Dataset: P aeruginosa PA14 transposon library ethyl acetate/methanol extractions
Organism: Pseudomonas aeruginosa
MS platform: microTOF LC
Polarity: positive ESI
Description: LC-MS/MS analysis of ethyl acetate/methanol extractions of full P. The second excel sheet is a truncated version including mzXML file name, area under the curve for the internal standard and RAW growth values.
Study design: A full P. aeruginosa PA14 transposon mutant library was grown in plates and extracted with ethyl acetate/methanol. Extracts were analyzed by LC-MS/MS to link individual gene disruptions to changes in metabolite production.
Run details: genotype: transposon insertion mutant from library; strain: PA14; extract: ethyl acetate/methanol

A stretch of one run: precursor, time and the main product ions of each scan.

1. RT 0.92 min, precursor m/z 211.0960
strong (>30%): 196.063 183.089 168.067
medium (5-30%): 204.936 192.024 189.042 169.070 165.931 145.055 86.099 82.055

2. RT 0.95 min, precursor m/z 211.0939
strong (>30%): 196.063 183.091 168.067
medium (5-30%): 197.079 182.087 177.116 156.076 155.159 154.073 153.062 141.061 138.131 110.070 102.962 84.955 83.062

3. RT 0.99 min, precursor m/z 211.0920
strong (>30%): 196.066 183.086 168.071
medium (5-30%): 209.127 208.114 206.069 197.072 184.094 182.084 181.082 173.000 167.050 156.073 154.073 139.092 120.990 86.093 84.053

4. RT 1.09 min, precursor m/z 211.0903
strong (>30%): 211.087 196.065 183.094 168.069
medium (5-30%): 209.062 197.063 193.086 184.095 182.085 181.076 169.070 167.066 163.062 142.062 140.056 134.988 97.010 84.961

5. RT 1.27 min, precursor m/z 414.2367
strong (>30%): 244.127
medium (5-30%): 388.180 356.107 331.075 288.112 274.071 261.122 245.133 228.103 228.026 210.780 201.121 200.155 190.086 189.051 171.144 147.080 145.055

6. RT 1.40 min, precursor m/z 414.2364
strong (>30%): 245.131 244.131 227.109 147.073
medium (5-30%): 328.089 319.065 278.159 237.094 225.071 222.116 221.025 213.122 183.017 181.090 171.146 168.081 86.093 70.063

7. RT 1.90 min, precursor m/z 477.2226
strong (>30%): 378.127 237.126 229.155
medium (5-30%): 412.096 331.156 321.164 315.048 298.680 225.119 221.104 215.138 214.054 189.094 169.130 167.087 151.063 104.045 85.067

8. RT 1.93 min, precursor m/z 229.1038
strong (>30%): 181.097
medium (5-30%): 213.044 212.056 207.122 183.095 182.098 176.980 170.969 158.095 153.102 143.091 139.017 125.071 70.068
weak (<5%): 217.054 184.071 110.997

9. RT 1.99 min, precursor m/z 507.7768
strong (>30%): 474.209 217.120
medium (5-30%): 491.249 363.176 346.146 315.187 314.173 286.146 266.122 263.124 249.109 246.120 235.114 209.094 208.108 191.084 155.093 101.070

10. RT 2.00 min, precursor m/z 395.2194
strong (>30%): 266.127 249.100 248.114 245.112 217.120 155.092 110.073
medium (5-30%): 346.164 327.151 322.179 246.114 235.120 197.104 183.143 176.023 169.104 143.127 120.085

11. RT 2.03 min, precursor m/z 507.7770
strong (>30%): 474.213 363.179 314.170 266.127 217.119
medium (5-30%): 473.222 446.210 346.152 345.169 328.174 300.147 246.125 209.090 208.109 191.084 181.102 155.095 110.070

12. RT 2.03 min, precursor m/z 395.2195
strong (>30%): 266.126 217.118 155.093 110.074
medium (5-30%): 267.133 249.109 245.115 235.122 227.094 208.116 195.115 193.130 183.154 168.098 157.091 136.070 93.047 70.067

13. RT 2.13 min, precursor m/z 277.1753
strong (>30%): 264.209 244.130 211.144 183.150 169.134 147.077 130.050 86.097 70.066
medium (5-30%): 227.104 226.115 212.144 197.128 152.078 126.054 115.082 72.082 68.045

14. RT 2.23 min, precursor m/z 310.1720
strong (>30%): 244.166 217.132
medium (5-30%): 300.172 282.074 280.151 245.135 227.154 226.157 218.130 209.146 175.072 158.062 147.112 130.088 120.080 104.052 84.082 70.070

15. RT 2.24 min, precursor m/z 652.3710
strong (>30%): 314.170
medium (5-30%): 634.357 436.262 419.248 339.206 322.168 315.179 310.205 276.169 244.131 217.118 208.109 207.096 181.095
weak (<5%): 379.178 321.193 257.181 226.124

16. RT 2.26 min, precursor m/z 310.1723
strong (>30%): 300.171 244.167 217.132 147.113 120.083 104.052
medium (5-30%): 272.996 245.163 227.136 226.151 209.129 181.099 130.088 129.103 98.068 84.080 71.070 70.066

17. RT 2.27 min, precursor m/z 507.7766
strong (>30%): 474.210 473.220 363.169 328.192 314.171 246.125 217.123
medium (5-30%): 345.166 328.674 318.144 266.122 245.097 237.111 235.116 191.078 182.104 155.097 110.072

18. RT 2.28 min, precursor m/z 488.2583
strong (>30%): 376.177 261.120 246.137 245.130 244.130 233.129 217.131 211.143 184.149
medium (5-30%): 333.166 279.130 262.132 216.191 187.101 183.152 130.050 116.070 84.082

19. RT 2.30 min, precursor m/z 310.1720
strong (>30%): 244.167 226.158 217.132 147.112 130.086 120.082 84.082
medium (5-30%): 301.164 300.176 245.172 227.133 209.127 153.096 152.070 129.102 121.086 104.053 70.065

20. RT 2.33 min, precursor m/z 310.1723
strong (>30%): 244.166 217.133 147.113
medium (5-30%): 300.177 283.135 263.134 246.172 245.152 227.131 226.155 218.139 153.105 146.101 130.082 120.083 104.052 84.081 70.067

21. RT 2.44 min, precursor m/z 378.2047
strong (>30%): 309.142 230.158 229.155 212.102 167.080
medium (5-30%): 239.143 204.070 203.067 201.126 195.074 184.105 183.138 175.070 166.082 157.056 139.086 86.098 70.068

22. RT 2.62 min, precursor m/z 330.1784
strong (>30%): 298.153 245.124 227.101 217.132 183.111 169.096 141.100 120.080
medium (5-30%): 316.171 271.093 270.155 229.118 199.115 179.093 171.019 127.065 118.084 70.064

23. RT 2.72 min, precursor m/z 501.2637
strong (>30%): 337.220 230.115 229.096 213.089 155.082 70.067
medium (5-30%): 408.198 399.202 387.195 365.212 301.193 261.122 252.132 233.132 191.115 184.073 183.151 136.076

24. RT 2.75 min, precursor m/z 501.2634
strong (>30%): 337.225 233.136 230.117 213.086 183.146 155.082
medium (5-30%): 399.201 365.222 318.145 261.124 252.135 245.127 240.173 217.133 204.141 136.075 133.061 70.065

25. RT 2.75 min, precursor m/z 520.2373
strong (>30%): 476.226 475.729 391.688
medium (5-30%): 476.735 463.208 454.199 430.190 409.182 395.192 394.703 394.194 381.678 372.683 310.156 302.149 258.112 243.129 240.111

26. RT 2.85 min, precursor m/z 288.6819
strong (>30%): 223.158 178.133 110.073
medium (5-30%): 286.179 283.747 270.173 212.142 206.128 202.098 176.091 166.054 159.069 151.050 146.055 95.061 93.040 86.093 83.068

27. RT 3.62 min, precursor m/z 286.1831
strong (>30%): 286.181 270.187 198.090 186.088 184.076 172.078 159.068
medium (5-30%): 202.089 200.098 183.069 179.063 177.073 175.060 161.082 160.071 158.062 146.063 128.073

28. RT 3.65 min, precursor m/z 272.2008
strong (>30%): 272.199 270.180 184.074 159.065
medium (5-30%): 264.138 256.160 229.173 202.098 199.071 198.086 190.957 188.070 186.086 185.083 175.061 172.077 160.068 147.066

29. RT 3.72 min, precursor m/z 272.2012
strong (>30%): 272.199 159.068
medium (5-30%): 270.190 256.146 254.185 245.161 202.085 198.090 186.078 185.085 184.076 173.084 172.076 166.951 160.069 156.041 131.069 130.064

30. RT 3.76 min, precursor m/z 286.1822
strong (>30%): 286.180 270.184 198.088 184.075 159.068
medium (5-30%): 230.923 212.105 202.088 199.089 187.061 186.063 176.069 172.075 162.054 160.074 158.061 147.071 130.068

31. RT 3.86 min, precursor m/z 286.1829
strong (>30%): 286.180 198.091 175.061 172.077 162.055 159.069
medium (5-30%): 270.176 240.132 226.126 213.957 199.100 188.074 186.086 184.075 183.071 179.072 177.039 158.058

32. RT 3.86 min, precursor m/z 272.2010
strong (>30%): 272.203 270.183 184.074 159.069
medium (5-30%): 256.140 216.106 214.087 200.065 198.094 186.089 185.081 176.057 175.060 173.083 172.074 160.993 160.074 130.065

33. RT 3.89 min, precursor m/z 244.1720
strong (>30%): 244.170 159.069
medium (5-30%): 242.157 185.081 184.076 172.075 160.075
weak (<5%): 210.077 198.090 186.093 175.064 173.083 169.082 168.084 158.058 156.077 146.054 130.072

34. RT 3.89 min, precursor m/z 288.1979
strong (>30%): 288.195 286.178
medium (5-30%): 270.175 240.137 198.090 188.072 187.095 186.090 185.087 184.074 176.067 175.064 173.080 172.075 162.057 160.073 159.071 158.059

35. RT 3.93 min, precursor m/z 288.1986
strong (>30%): 288.196 286.179 159.069
medium (5-30%): 270.187 212.109 198.090 186.084 185.078 184.075 175.064 172.073 171.061 162.054 161.082 160.070 158.060 147.066
weak (<5%): 225.109

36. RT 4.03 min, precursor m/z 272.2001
strong (>30%): 272.200 270.183 184.076 172.075 159.067
medium (5-30%): 199.094 198.091 186.093 185.084 173.082 162.053 160.072
weak (<5%): 228.145 179.080 178.050 175.063 168.081 146.055

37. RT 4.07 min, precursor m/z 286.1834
strong (>30%): 270.181 198.092 184.075 183.072 175.064 162.055 159.070
medium (5-30%): 240.134 214.124 212.112 199.094 188.069 185.087 176.073 172.079 160.074 147.063 120.038

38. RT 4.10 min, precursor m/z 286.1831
strong (>30%): 286.182 198.092 159.069
medium (5-30%): 270.184 240.139 212.107 202.088 201.076 199.093 186.055 185.080 184.075 183.067 176.069 175.061 174.056 172.074 162.055

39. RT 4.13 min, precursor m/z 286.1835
strong (>30%): 286.181 198.091 184.075 159.068
medium (5-30%): 268.173 212.107 199.097 196.075 186.085 185.082 183.070 176.071 175.061 174.058 172.075 162.055 160.073 158.064

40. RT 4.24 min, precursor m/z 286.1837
strong (>30%): 286.182 198.091 184.074 159.067
medium (5-30%): 240.136 226.120 199.097 188.070 186.085 185.081 183.070 176.071 175.062 174.054 172.076 162.056 158.060 146.062

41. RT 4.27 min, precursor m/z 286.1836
strong (>30%): 286.181 198.092 184.075 159.069
medium (5-30%): 212.110 199.097 188.066 186.064 185.081 183.067 176.070 175.063 172.075 162.055 160.071 158.060 147.066 146.058

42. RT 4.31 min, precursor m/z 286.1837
strong (>30%): 286.182 198.092 184.076 159.069
medium (5-30%): 240.141 226.123 212.107 199.094 188.070 186.085 185.081 183.070 176.070 175.063 172.075 162.056 158.060 146.061

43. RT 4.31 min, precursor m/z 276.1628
strong (>30%): 274.184 175.064 159.068
medium (5-30%): 276.164 273.208 202.086 189.085 188.075 187.092 186.090 176.068 172.074 162.054 160.072 158.061 147.069 146.059 144.078

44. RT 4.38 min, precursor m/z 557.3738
strong (>30%): 288.195 286.184 272.201 270.186
medium (5-30%): 496.268 411.333 335.239 307.021 289.194 287.183 284.198 273.215 271.187 255.060 199.092 158.062
weak (<5%): 543.266 327.143

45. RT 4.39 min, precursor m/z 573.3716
strong (>30%): 288.194 286.184
medium (5-30%): 459.407 355.073 314.200 312.102 290.204 289.201 287.183 284.192 242.047 216.106 186.055 185.084 175.111 159.050
weak (<5%): 205.018 203.024

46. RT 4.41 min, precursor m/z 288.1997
strong (>30%): 288.197 286.181 159.069
medium (5-30%): 198.091 186.088 185.081 184.076 183.069 175.062 172.075 162.056 160.071 158.060
weak (<5%): 240.138 212.108 199.094 176.069 173.082

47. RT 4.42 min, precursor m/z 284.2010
strong (>30%): 198.091 184.075 183.067 159.068
medium (5-30%): 284.203 240.140 226.122 212.107 199.097 186.061 185.082 175.065 174.056 172.076 162.055 160.074 158.059 146.060

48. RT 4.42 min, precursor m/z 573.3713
strong (>30%): 288.196 286.179
medium (5-30%): 289.193 287.183 272.204
weak (<5%): 565.068 432.728 386.862 329.163 324.979 316.736 311.112 290.206 270.178 245.111 212.105 178.050 176.068

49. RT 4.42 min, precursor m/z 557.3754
strong (>30%): 288.196 286.182 272.200 270.186
medium (5-30%): 397.872 323.934 289.198 287.184 273.208 271.188
weak (<5%): 411.295 361.176 300.213 202.089 198.095 171.144 169.082 159.066

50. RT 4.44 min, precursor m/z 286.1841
strong (>30%): 286.182 198.092 184.077 172.076 159.069
medium (5-30%): 212.107 199.096 188.071 186.086 185.081 183.067 176.071 175.064 162.056 160.074 158.060 156.078 146.061

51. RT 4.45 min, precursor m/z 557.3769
strong (>30%): 288.192 286.180 272.200 270.184
medium (5-30%): 517.201 493.022 340.418 287.178 273.198 271.186 269.259 264.905 199.092 184.071 175.060 174.050 162.058 159.074

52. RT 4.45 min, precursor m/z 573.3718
strong (>30%): 288.195 286.180
medium (5-30%): 289.197 287.184
weak (<5%): 456.297 377.789 357.178 331.190 284.206 270.188 266.016 259.189 254.165 240.141 200.110 198.092 159.066 154.057

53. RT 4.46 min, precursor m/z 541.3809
strong (>30%): 272.201 270.186
medium (5-30%): 487.123 440.172 291.204 287.188 286.179 285.187 284.187 273.201 271.186 269.207 238.953 172.092
weak (<5%): 475.197 315.115 305.070 257.181

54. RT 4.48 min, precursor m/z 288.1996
strong (>30%): 288.198 159.069
medium (5-30%): 286.182 198.092 186.088 185.081 184.076 183.069 175.063 172.076 162.055 160.072 158.060
weak (<5%): 226.124 199.095 188.069 176.070 146.061

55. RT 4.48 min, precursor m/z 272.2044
strong (>30%): 272.202 270.186 159.068
medium (5-30%): 186.089 185.082 184.076 172.075
weak (<5%): 199.095 198.091 188.073 183.067 175.063 173.080 168.082 160.072 158.060 146.060 130.068

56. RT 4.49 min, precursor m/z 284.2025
strong (>30%): 198.091 184.076 183.068 172.076 159.068
medium (5-30%): 284.201 240.140 226.123 212.107 199.098 188.071 186.057 185.085 175.063 174.056 162.055 160.075 158.060

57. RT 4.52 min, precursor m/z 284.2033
strong (>30%): 284.200 226.124 198.091 185.082 184.076 183.068 159.067
medium (5-30%): 240.135 212.107 199.098 188.070 186.063 175.062 174.057 172.077 162.056 158.060 146.061

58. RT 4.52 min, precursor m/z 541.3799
strong (>30%): 272.201 270.186
medium (5-30%): 273.206 271.186
weak (<5%): 479.166 429.050 416.508 410.171 311.730 269.263 264.978 250.943 186.089 185.086 184.073 183.112 172.066

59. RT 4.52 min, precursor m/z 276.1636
strong (>30%): 274.193 273.205 188.069 175.064 159.072
medium (5-30%): 202.084 189.072 176.070 174.084 173.082 161.072 160.069 154.057 148.072 146.062 119.069
weak (<5%): 147.066 132.079

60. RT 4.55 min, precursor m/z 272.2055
strong (>30%): 272.204
medium (5-30%): 270.188 186.089 185.083 184.078 172.077 160.073 159.070
weak (<5%): 200.106 198.092 187.095 183.069 174.086 173.081 169.086 168.082 158.060 130.065
